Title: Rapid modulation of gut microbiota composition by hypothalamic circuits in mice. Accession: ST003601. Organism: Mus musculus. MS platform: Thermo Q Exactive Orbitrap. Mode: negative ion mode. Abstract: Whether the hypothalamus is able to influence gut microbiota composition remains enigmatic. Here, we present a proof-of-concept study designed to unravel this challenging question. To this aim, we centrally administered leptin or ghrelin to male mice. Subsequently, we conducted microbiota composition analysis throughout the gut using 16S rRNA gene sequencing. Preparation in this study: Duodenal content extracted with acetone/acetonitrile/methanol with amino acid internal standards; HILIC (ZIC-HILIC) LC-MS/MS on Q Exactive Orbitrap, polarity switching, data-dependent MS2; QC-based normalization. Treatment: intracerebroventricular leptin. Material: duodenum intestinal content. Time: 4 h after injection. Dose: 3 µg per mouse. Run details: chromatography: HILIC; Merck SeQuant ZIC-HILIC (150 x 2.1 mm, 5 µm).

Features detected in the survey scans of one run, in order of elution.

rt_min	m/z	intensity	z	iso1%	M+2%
18.90	187.0985	2.6e4	-	-	-
18.95	232.1305	1.5e5	-	-	-
18.95	148.0450	1.3e5	-	-	-
18.95	209.9197	5.4e4	-	-	-
18.95	127.9406	4.4e4	-	-	-
18.95	90.9746	3.8e4	-	-	-
19.01	91.0144	1.1e5	-	-	-
19.01	238.9320	4.1e4	-	-	-
19.01	303.0833	3.7e4	-	-	-
19.01	160.8979	3.5e4	-	-	-
19.06	98.0255	5.6e4	-	-	-
19.06	316.9214	3.5e4	-	-	-
19.06	144.0677	3.5e4	-	-	-
19.11	163.8740	4.5e4	-	-	-
19.11	143.0362	2.4e4	-	-	-
19.17	75.0090	4.4e5	-	-	-
19.17	248.9604	1.3e5	-	-	-
19.17	182.9977	9.6e4	-	-	-
19.17	146.9732	6.5e4	-	-	-
19.17	224.0418	3.0e4	-	-	-
19.22	91.0277	4.2e5	-	-	-
19.22	265.9505	7.4e4	-	-	-
19.22	229.0060	6.8e4	-	-	-
19.22	126.9063	6.4e4	-	-	-
19.22	159.0786	4.5e4	-	-	-
19.22	187.1094	3.1e4	-	-	-
19.22	206.9224	2.9e4	-	-	-
19.28	170.8343	6.5e5	-	-	-
19.28	168.8373	4.3e5	-	-	-
19.28	197.8529	3.7e5	1	10	46
19.28	195.8560	3.3e5	-	-	-
19.28	172.8309	2.9e5	-	-	-
19.28	174.8298	1.2e5	-	-	-
19.28	201.8486	6.3e4	-	-	-
19.28	176.8270	4.4e4	-	-	-
19.28	198.9235	3.9e4	-	-	-
19.33	394.8913	3.9e4	-	-	-
19.33	102.9497	3.8e4	-	-	-
19.33	155.8754	3.6e4	-	-	-
19.33	158.9922	2.8e4	-	-	-
